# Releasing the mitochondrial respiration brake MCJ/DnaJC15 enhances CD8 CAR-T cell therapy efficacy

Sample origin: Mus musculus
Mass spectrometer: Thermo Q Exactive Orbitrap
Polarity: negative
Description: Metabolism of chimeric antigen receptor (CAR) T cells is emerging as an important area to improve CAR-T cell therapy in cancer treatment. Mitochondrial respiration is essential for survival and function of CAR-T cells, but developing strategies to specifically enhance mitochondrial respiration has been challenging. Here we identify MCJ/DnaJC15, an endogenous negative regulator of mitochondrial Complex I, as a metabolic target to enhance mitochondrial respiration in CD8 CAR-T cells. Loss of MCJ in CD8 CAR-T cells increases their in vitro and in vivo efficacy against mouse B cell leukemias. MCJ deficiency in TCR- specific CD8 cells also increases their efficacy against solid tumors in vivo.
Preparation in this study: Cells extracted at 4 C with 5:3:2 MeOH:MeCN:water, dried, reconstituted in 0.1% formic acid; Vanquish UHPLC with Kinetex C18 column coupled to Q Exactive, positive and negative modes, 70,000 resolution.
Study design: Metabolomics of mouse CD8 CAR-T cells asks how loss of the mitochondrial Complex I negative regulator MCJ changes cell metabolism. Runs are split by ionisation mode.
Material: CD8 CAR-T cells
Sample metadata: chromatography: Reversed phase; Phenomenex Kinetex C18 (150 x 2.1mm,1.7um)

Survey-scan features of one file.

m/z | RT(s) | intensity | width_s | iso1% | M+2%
198.088 | 54 | 1.3e5 | 1 | - | -
328.995 | 54 | 8.7e4 | 1 | - | -
308.938 | 54 | 5.1e4 | 2 | - | -
131.091 | 54 | 5.6e5 | 2 | - | -
243.062 | 54 | 5.6e5 | 1 | - | -
126.965 | 54 | 4.6e5 | 2 | - | -
279.016 | 54 | 3.2e5 | 2 | - | -
258.958 | 54 | 3.0e5 | 2 | 9 | 63
268.987 | 54 | 2.3e5 | 2 | - | -
293.032 | 54 | 1.6e5 | 2 | 9 | -
278.018 | 54 | 1.5e5 | 2 | - | -
212.090 | 54 | 1.4e5 | 2 | - | -
74.025 | 54 | 1.3e5 | 11 | - | -
292.034 | 54 | 1.2e5 | 2 | - | -
218.960 | 54 | 1.1e5 | 12 | - | -
86.025 | 54 | 1.1e5 | 24 | - | -
95.025 | 54 | 9.1e4 | 38 | - | -
280.013 | 54 | 5.8e4 | 2 | - | -
266.062 | 54 | 5.5e4 | 2 | - | -
294.029 | 54 | 5.2e4 | 2 | - | -
200.002 | 54 | 1.1e5 | 2 | - | -
141.017 | 55 | 3.8e5 | 3 | - | -
146.966 | 55 | 1.5e5 | 8 | - | -
232.975 | 55 | 1.0e5 | 12 | - | -
270.984 | 55 | 7.1e4 | 2 | - | -
168.836 | 55 | 5.4e4 | 8 | - | -
126.965 | 55 | 4.4e5 | 6 | - | -
306.938 | 55 | 2.5e5 | 5 | - | -
202.961 | 55 | 6.3e4 | 5 | - | -
218.061 | 55 | 5.1e4 | 2 | - | -
278.943 | 56 | 1.6e5 | 5 | - | -
230.956 | 56 | 1.2e5 | 4 | - | -
154.960 | 56 | 5.6e4 | 2 | - | -
183.898 | 56 | 5.1e4 | 6 | - | -
190.067 | 56 | 5.1e4 | 2 | - | -
141.017 | 56 | 3.9e5 | 3 | - | -
242.976 | 56 | 3.2e5 | 4 | - | -
182.955 | 56 | 3.0e5 | 4 | - | -
202.987 | 56 | 1.9e5 | 11 | - | -
140.012 | 56 | 1.6e5 | 8 | - | -
